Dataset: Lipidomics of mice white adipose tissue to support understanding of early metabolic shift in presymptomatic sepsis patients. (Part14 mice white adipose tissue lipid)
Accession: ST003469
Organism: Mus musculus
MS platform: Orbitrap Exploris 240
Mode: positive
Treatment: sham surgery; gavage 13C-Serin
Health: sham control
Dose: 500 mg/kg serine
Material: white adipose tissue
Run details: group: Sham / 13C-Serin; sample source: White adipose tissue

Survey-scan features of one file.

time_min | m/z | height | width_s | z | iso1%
8.43 | 796.583 | 1.2e7 | 9 | 1 | 52
8.45 | 742.538 | 1.9e7 | 9 | 1 | 48
8.48 | 810.601 | 1.2e7 | 12 | 1 | 53
8.49 | 772.585 | 1.5e7 | 12 | 1 | 47
8.50 | 536.504 | 3.6e7 | 8 | 1 | 37
8.50 | 554.514 | 2.7e7 | 7 | 1 | 37
8.53 | 576.496 | 8.8e6 | 9 | 1 | 38
8.63 | 768.590 | 2.8e7 | 10 | 1 | 49
8.69 | 750.543 | 8.4e6 | 10 | 1 | 51
8.78 | 734.569 | 6.7e6 | 11 | - | -
8.80 | 674.512 | 1.1e7 | 11 | 1 | 41
8.83 | 794.606 | 1.6e7 | 13 | 1 | 54
8.95 | 724.528 | 1.2e8 | 9 | 1 | 47
8.97 | 810.601 | 3.8e7 | 10 | 1 | 54
8.97 | 648.520 | 6.6e6 | 8 | 1 | 43
8.98 | 731.606 | 1.1e7 | 9 | 1 | 48
8.98 | 744.590 | 1.0e7 | 14 | 1 | 44
9.03 | 834.601 | 5.4e7 | 10 | 1 | 53
9.04 | 482.457 | 9.1e6 | 9 | 1 | 31
9.06 | 524.504 | 1.2e7 | 8 | 1 | 35
9.08 | 538.519 | 7.4e6 | 10 | 1 | 40
9.09 | 479.446 | 4.5e7 | 8 | 1 | 33
9.09 | 750.543 | 1.8e7 | 12 | 1 | 49
9.09 | 461.435 | 1.8e7 | 8 | 1 | 38
9.09 | 552.535 | 1.2e7 | 8 | 1 | 37
9.13 | 734.569 | 3.1e8 | 9 | 1 | 45
9.13 | 756.551 | 1.0e7 | 9 | 1 | 47
9.18 | 610.504 | 6.8e6 | 14 | 1 | 40
9.26 | 628.494 | 6.7e6 | 9 | 1 | 43
9.34 | 706.573 | 6.8e6 | 8 | 1 | 57
9.36 | 782.567 | 4.2e7 | 17 | 1 | 49
9.38 | 700.528 | 1.5e7 | 10 | - | -
9.40 | 1151.863 | 8.3e6 | 10 | - | -
9.41 | 726.542 | 8.0e6 | 10 | 1 | 52
9.42 | 760.585 | 3.7e9 | 11 | 1 | 46
9.42 | 202.078 | 2.1e7 | 11 | - | -
9.42 | 701.531 | 7.1e6 | 10 | - | -
9.44 | 764.598 | 1.5e7 | 12 | 1 | 17
9.44 | 1152.367 | 6.8e6 | 12 | - | -
9.49 | 798.541 | 9.8e6 | 17 | 1 | 52
9.51 | 818.279 | 2.6e7 | 8 | 1 | 81
9.52 | 449.435 | 8.6e6 | 9 | 1 | 33
9.55 | 628.494 | 2.3e7 | 8 | 1 | 43
9.55 | 610.185 | 1.3e7 | 9 | 1 | 58
9.56 | 556.530 | 1.0e7 | 9 | 1 | 41
9.64 | 538.519 | 2.2e7 | 8 | 1 | 39
9.65 | 560.502 | 8.3e6 | 8 | - | -
9.65 | 768.554 | 7.7e6 | 10 | 1 | 61
9.66 | 520.509 | 1.5e7 | 9 | 1 | 40
9.67 | 790.560 | 9.0e6 | 12 | 1 | 48
9.71 | 810.600 | 4.8e8 | 10 | 1 | 51
9.71 | 832.582 | 1.4e7 | 10 | 1 | 56
9.72 | 792.554 | 5.2e7 | 9 | 1 | 52
9.74 | 786.601 | 4.0e8 | 12 | 1 | 49
9.74 | 808.583 | 1.2e7 | 12 | 1 | 48
9.80 | 836.617 | 1.9e7 | 11 | 1 | 52
9.80 | 895.187 | 7.9e6 | 9 | 1 | 84
9.82 | 894.186 | 8.6e6 | 9 | - | -
10.13 | 786.601 | 2.1e8 | 10 | 1 | 49
10.13 | 808.583 | 8.0e6 | 10 | 1 | 48
10.17 | 718.538 | 4.4e7 | 11 | 1 | 46
10.17 | 812.616 | 1.1e7 | 14 | 1 | 50
10.37 | 682.541 | 9.9e6 | 8 | 1 | 46
10.38 | 654.510 | 4.8e7 | 9 | 1 | 46
10.38 | 604.494 | 2.1e7 | 10 | 1 | 40
10.38 | 659.465 | 1.3e7 | 10 | 1 | 46
10.38 | 675.439 | 9.6e6 | 10 | 1 | 47
10.43 | 834.220 | 1.9e7 | 10 | 1 | 79
10.43 | 718.574 | 1.4e7 | 11 | 1 | 49
10.43 | 568.494 | 9.6e6 | 10 | 1 | 40
10.46 | 1026.320 | 1.2e7 | 8 | 1 | 98
10.47 | 774.601 | 2.8e7 | 12 | 1 | 47
10.48 | 998.289 | 1.4e8 | 10 | 1 | 95
10.48 | 768.554 | 1.0e8 | 10 | 1 | 50
10.48 | 614.514 | 1.3e7 | 8 | 1 | 47
10.48 | 202.078 | 7.1e6 | 12 | 1 | 10
10.51 | 744.553 | 3.6e7 | 11 | 1 | 44
10.52 | 748.585 | 7.0e6 | 11 | 1 | 50
10.54 | 680.480 | 1.6e8 | 10 | 1 | 47
10.54 | 1398.989 | 1.5e7 | 8 | 1 | 89
10.55 | 663.454 | 2.3e8 | 9 | 1 | 45
10.56 | 736.543 | 3.6e8 | 10 | 1 | 51
10.56 | 722.528 | 2.3e7 | 12 | 1 | 52
10.56 | 764.574 | 1.6e7 | 10 | 1 | 54
10.56 | 685.436 | 1.6e7 | 10 | 1 | 49
10.56 | 1342.927 | 1.2e7 | 7 | 1 | 96
10.56 | 750.558 | 1.1e7 | 10 | 1 | 48
10.57 | 708.512 | 5.5e7 | 12 | 1 | 49
10.57 | 706.496 | 1.3e7 | 10 | 1 | 48
10.59 | 796.621 | 1.3e7 | 12 | 1 | 49
10.66 | 595.513 | 1.1e7 | 13 | 1 | 21
10.68 | 540.535 | 9.4e6 | 11 | 1 | 41
10.71 | 594.509 | 2.7e7 | 17 | - | -
10.71 | 599.465 | 1.2e7 | 12 | 1 | 42
10.71 | 622.541 | 8.6e6 | 11 | 1 | 43
10.72 | 650.572 | 7.7e6 | 9 | 1 | 43
10.73 | 744.590 | 1.3e7 | 13 | 1 | 47
10.85 | 720.590 | 2.4e7 | 14 | 1 | 45
10.89 | 634.541 | 1.0e7 | 10 | 1 | 44
10.90 | 774.601 | 2.5e7 | 13 | 1 | 48
10.93 | 744.554 | 1.3e7 | 11 | 1 | 47
10.94 | 812.616 | 2.0e7 | 12 | 1 | 51
10.98 | 752.559 | 2.4e7 | 11 | 1 | 49
11.02 | 642.509 | 9.1e6 | 9 | 1 | 44
11.03 | 630.510 | 2.4e7 | 10 | 1 | 42
11.03 | 776.559 | 7.6e6 | 10 | 1 | 49
11.08 | 746.605 | 1.0e7 | 22 | 1 | 46
11.29 | 635.465 | 1.1e7 | 12 | 1 | 44
11.31 | 630.509 | 4.0e7 | 11 | 1 | 42
11.31 | 651.439 | 7.5e6 | 13 | 1 | 42
11.66 | 676.552 | 2.1e7 | 11 | 1 | 47
11.67 | 681.507 | 9.6e6 | 10 | 1 | 44
11.67 | 732.614 | 9.2e6 | 9 | 1 | 49
11.67 | 697.481 | 6.8e6 | 9 | 1 | 41
11.68 | 702.543 | 2.0e7 | 13 | 1 | 45
11.70 | 736.543 | 7.9e6 | 13 | 1 | 50
11.70 | 620.525 | 7.6e6 | 11 | 1 | 42
11.71 | 704.583 | 1.0e7 | 8 | 1 | 48
11.89 | 752.559 | 1.9e7 | 10 | 1 | 48
11.89 | 838.632 | 1.3e7 | 13 | 1 | 55
12.07 | 636.556 | 1.5e7 | 9 | 1 | 41
12.07 | 664.588 | 1.3e7 | 10 | 1 | 46
12.08 | 608.525 | 4.1e7 | 12 | 1 | 41
12.09 | 613.480 | 1.7e7 | 12 | 1 | 42
12.09 | 629.454 | 7.5e6 | 11 | 1 | 41
12.13 | 762.601 | 2.9e7 | 14 | 1 | 48
12.22 | 692.583 | 7.0e6 | 11 | 1 | 51
12.25 | 684.203 | 1.5e7 | 11 | 1 | 63
12.39 | 702.567 | 3.3e7 | 12 | 1 | 47
12.39 | 707.522 | 1.2e7 | 14 | 1 | 48
12.39 | 723.496 | 8.9e6 | 13 | 1 | 45
12.39 | 758.630 | 8.8e6 | 12 | 1 | 50
12.40 | 694.598 | 1.1e7 | 11 | 1 | 47
12.42 | 730.598 | 1.4e7 | 9 | 1 | 47
12.46 | 811.669 | 1.3e7 | 12 | 1 | 57
12.51 | 788.616 | 1.7e8 | 14 | 1 | 49
12.53 | 892.298 | 2.0e7 | 11 | 1 | 84
12.72 | 656.525 | 8.6e7 | 10 | 1 | 46
12.72 | 661.480 | 2.6e7 | 11 | 1 | 45
12.72 | 677.454 | 1.9e7 | 12 | 1 | 45
12.73 | 684.556 | 1.2e7 | 12 | 1 | 45
12.76 | 796.585 | 8.4e6 | 13 | 1 | 57
12.84 | 594.509 | 1.3e7 | 11 | 1 | 42
13.10 | 594.509 | 2.9e7 | 5 | 1 | 40
13.10 | 634.541 | 2.3e7 | 5 | 1 | 43
13.10 | 610.541 | 1.1e7 | 5 | 1 | 36
13.10 | 599.465 | 7.7e6 | 6 | 1 | 42
13.10 | 690.603 | 6.8e6 | 5 | 1 | 44
13.13 | 664.551 | 3.3e7 | 7 | 1 | 46
13.13 | 669.507 | 7.8e6 | 8 | 1 | 45
13.13 | 718.598 | 7.0e6 | 7 | 1 | 52
13.15 | 682.540 | 3.0e7 | 9 | 1 | 48
13.15 | 690.567 | 2.4e7 | 5 | 1 | 45
13.15 | 568.567 | 8.8e6 | 5 | 1 | 45
13.16 | 720.614 | 1.3e7 | 8 | 1 | 50
13.16 | 495.477 | 1.2e7 | 5 | 1 | 34
13.16 | 512.504 | 8.8e6 | 5 | 1 | 39
13.17 | 728.583 | 8.4e6 | 5 | 1 | 48
13.18 | 1072.308 | 3.2e8 | 3 | 1 | 102
13.18 | 620.525 | 7.0e7 | 6 | 1 | 43
13.18 | 625.481 | 1.4e7 | 6 | 1 | 42
13.18 | 814.633 | 1.1e7 | 6 | 1 | 52
13.18 | 1100.338 | 9.6e6 | 5 | 1 | 104
13.18 | 840.648 | 7.7e6 | 6 | 1 | 60
13.19 | 1128.370 | 2.4e7 | 5 | 1 | 107
13.19 | 1114.346 | 6.8e6 | 5 | 1 | 99
13.20 | 746.569 | 5.6e7 | 5 | 1 | 47
13.20 | 984.237 | 6.9e6 | 9 | 1 | 98
13.21 | 636.556 | 3.9e7 | 4 | 1 | 45
13.21 | 641.512 | 1.1e7 | 4 | 1 | 41
13.21 | 646.541 | 7.2e6 | 5 | 1 | 38
13.21 | 722.629 | 7.1e6 | 5 | 1 | 46
13.22 | 848.272 | 1.3e7 | 4 | 1 | 78
13.22 | 708.614 | 8.9e6 | 5 | 1 | 42
13.23 | 652.552 | 1.2e7 | 5 | 1 | 41
13.25 | 799.669 | 1.0e7 | 5 | 1 | 49
13.26 | 403.284 | 1.8e7 | 4 | 1 | 29
13.26 | 660.555 | 1.3e7 | 4 | 1 | 42
13.28 | 632.525 | 1.9e8 | 4 | 1 | 43
13.28 | 637.481 | 2.8e7 | 4 | 1 | 43
13.28 | 653.454 | 1.2e7 | 3 | 1 | 41
13.30 | 642.546 | 3.2e7 | 4 | 1 | 43
13.30 | 536.613 | 9.5e6 | 4 | 1 | 38
13.30 | 706.598 | 7.9e6 | 4 | 1 | 50
13.31 | 596.525 | 1.3e8 | 4 | 1 | 40
13.31 | 601.480 | 2.3e7 | 4 | 1 | 38
13.31 | 341.305 | 1.8e7 | 4 | 1 | 22
13.31 | 652.587 | 1.7e7 | 5 | 1 | 44
13.31 | 519.477 | 1.0e7 | 4 | 1 | 39
13.31 | 638.572 | 8.4e6 | 4 | 1 | 44
13.31 | 617.455 | 7.1e6 | 4 | 1 | 40
13.32 | 670.541 | 1.2e7 | 5 | 1 | 47
13.33 | 367.321 | 1.6e7 | 7 | 1 | 24
13.33 | 708.614 | 1.2e7 | 3 | 1 | 49
13.33 | 684.556 | 8.0e6 | 11 | 1 | 47
13.34 | 622.541 | 1.7e8 | 6 | 1 | 45
13.34 | 678.603 | 3.5e7 | 6 | 1 | 47
13.34 | 627.496 | 2.9e7 | 6 | 1 | 45
13.34 | 652.551 | 2.1e7 | 4 | 1 | 43
13.35 | 658.541 | 3.6e7 | 8 | 1 | 47
13.35 | 664.588 | 1.3e7 | 7 | 1 | 46
13.35 | 517.461 | 1.2e7 | 5 | 1 | 39
13.35 | 643.470 | 9.6e6 | 6 | 1 | 41
13.36 | 650.572 | 1.7e7 | 7 | 1 | 44
13.37 | 716.582 | 4.9e7 | 4 | 1 | 48
13.37 | 829.680 | 2.0e7 | 4 | 1 | 54
13.37 | 802.630 | 1.0e7 | 5 | 1 | 38
13.37 | 721.538 | 9.1e6 | 4 | 1 | 54
13.37 | 772.647 | 8.6e6 | 4 | - | -
13.37 | 748.619 | 7.5e6 | 5 | 1 | 45
13.38 | 826.633 | 8.4e6 | 5 | 1 | 53
13.40 | 467.446 | 6.0e7 | 4 | 1 | 33
13.40 | 780.590 | 9.9e6 | 5 | 1 | 48
13.41 | 608.525 | 4.8e7 | 4 | 1 | 43
13.41 | 613.481 | 8.2e6 | 7 | 1 | 44
13.42 | 702.567 | 6.1e7 | 4 | 1 | 46
13.42 | 758.629 | 1.7e7 | 5 | 1 | 53
13.42 | 730.598 | 1.2e7 | 3 | 1 | 50
13.42 | 707.523 | 1.2e7 | 4 | 1 | 50
13.43 | 670.541 | 3.7e7 | 3 | 1 | 45
13.43 | 644.562 | 2.5e7 | 4 | 1 | 42
13.43 | 627.535 | 1.1e7 | 4 | 1 | 46
13.43 | 649.517 | 6.8e6 | 4 | 1 | 43
13.48 | 639.496 | 1.6e7 | 5 | 1 | 43
13.48 | 652.552 | 1.1e7 | 5 | 1 | 47
13.48 | 662.572 | 6.8e6 | 5 | 1 | 50
13.49 | 984.237 | 1.7e7 | 4 | 1 | 95
13.49 | 690.603 | 8.5e6 | 4 | 1 | 43
13.49 | 1040.299 | 6.6e6 | 3 | 1 | 97
13.50 | 634.541 | 1.3e8 | 5 | 1 | 43
13.50 | 760.645 | 1.1e8 | 3 | 1 | 54
13.50 | 732.614 | 3.4e7 | 3 | 1 | 47
13.50 | 746.630 | 2.9e7 | 3 | 1 | 54
13.50 | 776.677 | 9.3e6 | 4 | 1 | 60
13.51 | 704.582 | 8.6e8 | 4 | 1 | 48
13.51 | 709.538 | 1.1e8 | 5 | 1 | 46
13.51 | 658.541 | 4.8e7 | 5 | 1 | 41
13.51 | 725.512 | 3.8e7 | 5 | 1 | 45
13.51 | 720.614 | 2.5e7 | 5 | 1 | 49
13.51 | 1396.087 | 9.9e6 | 3 | 1 | 102
13.51 | 730.600 | 8.2e6 | 3 | 1 | 41
13.51 | 618.546 | 7.4e6 | 4 | 1 | 52
13.52 | 924.270 | 1.4e7 | 3 | 1 | 93
13.52 | 736.606 | 7.4e6 | 4 | 1 | 41
13.54 | 678.567 | 2.4e7 | 9 | 1 | 45
13.54 | 646.541 | 1.0e7 | 5 | 1 | 47
13.55 | 727.584 | 1.7e7 | 3 | - | -
13.56 | 730.574 | 1.7e7 | 3 | 1 | 47
13.56 | 987.236 | 8.7e6 | 3 | - | -
13.57 | 966.317 | 8.8e7 | 3 | 1 | 92
13.57 | 584.525 | 7.3e6 | 6 | - | -
13.57 | 982.258 | 6.7e6 | 3 | 1 | 79
13.58 | 610.541 | 2.8e7 | 4 | 1 | 42
13.58 | 660.555 | 1.5e7 | 7 | 1 | 48
13.59 | 728.583 | 4.1e7 | 7 | 1 | 52
13.59 | 733.539 | 7.3e6 | 6 | 1 | 43
13.60 | 813.684 | 1.7e8 | 4 | 1 | 55
13.60 | 835.666 | 1.2e7 | 4 | 1 | 50
13.60 | 784.645 | 8.9e6 | 4 | 1 | 53
13.61 | 1146.326 | 2.6e8 | 3 | 1 | 113
13.61 | 1202.389 | 2.8e7 | 3 | 1 | 103
13.61 | 202.078 | 1.1e7 | 10 | - | -
13.61 | 1175.358 | 8.2e6 | 4 | 1 | 107
13.61 | 1174.356 | 6.9e6 | 4 | - | -
13.62 | 787.666 | 6.0e7 | 8 | 1 | 42
13.62 | 720.614 | 5.6e7 | 4 | 1 | 50
13.62 | 790.632 | 4.2e7 | 5 | 1 | 51
13.62 | 776.676 | 2.6e7 | 4 | 1 | 47
13.62 | 662.608 | 1.5e7 | 4 | 1 | 55
13.62 | 725.570 | 9.0e6 | 4 | 1 | 53
13.62 | 644.597 | 7.2e6 | 4 | 1 | 44
13.63 | 620.561 | 1.1e7 | 4 | 1 | 46
13.64 | 646.541 | 2.3e7 | 4 | 1 | 40
13.64 | 716.583 | 2.0e7 | 4 | 1 | 44
13.64 | 758.222 | 1.9e7 | 3 | 1 | 78
13.64 | 603.535 | 1.5e7 | 4 | 1 | 47
13.64 | 523.508 | 9.5e6 | 4 | 1 | 40
13.65 | 722.629 | 1.0e8 | 5 | 1 | 50
13.65 | 778.691 | 2.6e7 | 3 | 1 | 49
13.65 | 641.512 | 2.2e7 | 5 | 1 | 43
13.65 | 654.546 | 1.7e7 | 3 | 1 | 46
13.65 | 710.608 | 1.5e7 | 3 | 1 | 51
13.65 | 678.603 | 1.3e7 | 5 | 1 | 44
13.65 | 727.584 | 1.2e7 | 3 | - | -
13.65 | 657.485 | 8.0e6 | 4 | 1 | 36
13.66 | 636.556 | 2.4e8 | 4 | 1 | 44
13.66 | 692.619 | 4.4e7 | 4 | 1 | 57
13.66 | 671.522 | 2.6e7 | 4 | 1 | 43
13.66 | 381.336 | 2.0e7 | 4 | 1 | 31
13.66 | 517.461 | 1.6e7 | 4 | 1 | 42
13.66 | 664.587 | 1.2e7 | 5 | 1 | 58
13.66 | 708.615 | 1.0e7 | 5 | 1 | 55
13.66 | 687.497 | 1.0e7 | 4 | 1 | 50
13.68 | 666.567 | 2.6e8 | 4 | 1 | 46
13.68 | 694.597 | 1.3e7 | 4 | 1 | 52
13.69 | 730.598 | 5.4e8 | 5 | 1 | 52
13.69 | 786.661 | 7.8e7 | 5 | - | -
13.69 | 735.553 | 5.3e7 | 8 | 1 | 52
13.69 | 751.527 | 2.3e7 | 8 | 1 | 52
13.69 | 584.525 | 1.1e7 | 5 | 1 | 45
13.70 | 758.630 | 3.1e7 | 5 | 1 | 53
13.70 | 816.648 | 2.3e7 | 9 | 1 | 51
13.70 | 772.646 | 2.1e7 | 8 | 1 | 57
13.70 | 842.663 | 1.6e7 | 5 | 1 | 39
13.71 | 612.556 | 1.0e7 | 4 | 1 | 40
13.72 | 660.556 | 1.6e7 | 4 | 1 | 50
13.72 | 892.679 | 1.1e7 | 5 | 1 | 62
13.72 | 672.557 | 6.6e6 | 6 | 1 | 50
13.73 | 718.598 | 2.0e8 | 4 | 1 | 47
13.73 | 774.660 | 4.2e7 | 4 | 1 | 51
13.73 | 723.554 | 2.8e7 | 4 | 1 | 49
13.73 | 662.572 | 2.1e7 | 4 | 1 | 42
13.73 | 716.583 | 1.8e7 | 4 | 1 | 50
13.73 | 760.644 | 1.3e7 | 5 | 1 | 53
13.73 | 922.291 | 1.2e7 | 3 | 1 | 82
13.73 | 739.527 | 1.2e7 | 3 | 1 | 48
13.74 | 866.663 | 2.3e7 | 5 | 1 | 57
13.76 | 925.271 | 8.8e6 | 3 | 1 | 84
13.78 | 684.556 | 3.0e8 | 3 | 1 | 47
13.78 | 689.512 | 3.4e7 | 3 | 1 | 42
13.78 | 427.284 | 1.4e7 | 3 | 1 | 25
13.78 | 705.486 | 1.4e7 | 3 | 1 | 48
13.78 | 712.587 | 1.1e7 | 4 | 1 | 42
13.78 | 726.603 | 8.7e6 | 3 | 1 | 42
13.79 | 652.623 | 7.7e6 | 3 | 1 | 36
13.79 | 481.462 | 6.8e6 | 4 | 1 | 36
13.80 | 868.677 | 1.0e7 | 7 | 1 | 55
13.81 | 746.629 | 2.2e7 | 11 | 1 | 56
13.81 | 666.639 | 1.3e7 | 4 | 1 | 43
13.81 | 710.572 | 9.2e6 | 5 | 1 | 55
13.82 | 718.598 | 2.3e8 | 4 | 1 | 49
13.82 | 622.541 | 1.9e8 | 3 | 1 | 42
13.82 | 723.554 | 3.0e7 | 4 | 1 | 50
13.82 | 734.630 | 1.9e7 | 6 | 1 | 47
13.82 | 775.664 | 1.8e7 | 4 | - | -
13.82 | 739.527 | 1.3e7 | 4 | 1 | 52
13.82 | 648.556 | 1.1e7 | 9 | 1 | 49
13.82 | 365.269 | 1.1e7 | 3 | 1 | 23
13.82 | 678.603 | 1.1e7 | 5 | 1 | 45
13.82 | 643.470 | 7.4e6 | 5 | 1 | 46
13.83 | 627.496 | 2.1e7 | 5 | 1 | 41
13.83 | 650.608 | 1.5e7 | 4 | 1 | 48
13.83 | 815.700 | 1.1e7 | 5 | 1 | 53
13.83 | 810.682 | 7.8e6 | 5 | 1 | 52
13.84 | 692.583 | 1.2e8 | 7 | 1 | 47
13.84 | 842.663 | 2.7e7 | 5 | 1 | 52
13.84 | 748.644 | 2.4e7 | 10 | 1 | 54
13.84 | 697.538 | 1.8e7 | 8 | 1 | 44
13.84 | 664.588 | 9.2e6 | 6 | 1 | 47
13.84 | 632.598 | 8.2e6 | 3 | 1 | 40
13.84 | 713.512 | 7.4e6 | 9 | 1 | 46
13.86 | 756.614 | 1.6e7 | 4 | 1 | 49
13.87 | 736.644 | 2.2e7 | 6 | 1 | 52
13.88 | 680.583 | 7.3e7 | 4 | 1 | 47
13.88 | 685.537 | 1.6e7 | 4 | 1 | 43
13.88 | 708.613 | 8.0e6 | 4 | 1 | 51
13.88 | 701.512 | 6.8e6 | 4 | 1 | 46
13.89 | 744.614 | 1.6e7 | 4 | 1 | 51
13.89 | 646.613 | 8.0e6 | 4 | 1 | 48
13.93 | 1220.346 | 1.8e8 | 3 | 1 | 115
13.94 | 1276.408 | 2.3e7 | 3 | 1 | 122
13.94 | 801.685 | 1.5e7 | 5 | 1 | 53
13.95 | 686.572 | 3.1e7 | 6 | 1 | 51
13.96 | 660.556 | 1.4e8 | 4 | 1 | 46
13.96 | 665.512 | 2.0e7 | 4 | 1 | 46
13.96 | 650.572 | 1.8e7 | 12 | 1 | 43
13.96 | 403.284 | 1.1e7 | 4 | 1 | 27
13.96 | 681.486 | 1.0e7 | 4 | 1 | 42
13.97 | 680.582 | 7.0e7 | 4 | 1 | 44
13.97 | 1040.336 | 5.0e7 | 3 | 1 | 98
13.97 | 629.512 | 3.2e7 | 3 | 1 | 42
13.97 | 770.630 | 7.4e6 | 5 | 1 | 52
13.98 | 624.556 | 1.8e8 | 4 | 1 | 43
13.98 | 680.619 | 4.8e7 | 4 | 1 | 51
13.98 | 369.336 | 2.7e7 | 4 | 1 | 25
13.98 | 519.477 | 1.9e7 | 3 | 1 | 39
13.98 | 652.588 | 1.7e7 | 4 | 1 | 44
13.98 | 666.604 | 1.6e7 | 4 | 1 | 43
13.98 | 698.572 | 1.2e7 | 4 | 1 | 49
13.98 | 645.486 | 9.8e6 | 3 | 1 | 46
13.99 | 610.541 | 7.4e6 | 6 | 1 | 40
14.01 | 730.598 | 1.9e8 | 3 | 1 | 51
14.01 | 786.660 | 5.7e7 | 3 | 1 | 55
14.01 | 758.629 | 2.1e7 | 3 | 1 | 52
14.01 | 772.645 | 1.6e7 | 4 | 1 | 61
14.01 | 751.527 | 1.0e7 | 4 | 1 | 61
14.03 | 735.554 | 2.6e7 | 5 | - | -
14.03 | 1176.210 | 1.1e7 | 5 | 1 | 104
14.04 | 706.598 | 1.5e7 | 8 | 1 | 46
14.04 | 676.588 | 1.3e7 | 5 | 1 | 45
14.06 | 641.512 | 3.6e7 | 3 | 1 | 43
14.06 | 657.485 | 7.0e6 | 3 | 1 | 40
14.07 | 636.556 | 1.5e8 | 4 | 1 | 40
14.07 | 663.454 | 1.2e7 | 5 | 1 | 46
14.07 | 824.675 | 8.5e6 | 4 | 1 | 56
14.07 | 379.284 | 7.8e6 | 3 | 1 | 24
14.07 | 680.480 | 7.1e6 | 7 | - | -
14.07 | 753.600 | 7.0e6 | 3 | 1 | 50
14.08 | 737.569 | 1.6e8 | 4 | 1 | 49
14.08 | 666.638 | 2.4e7 | 5 | 1 | 49
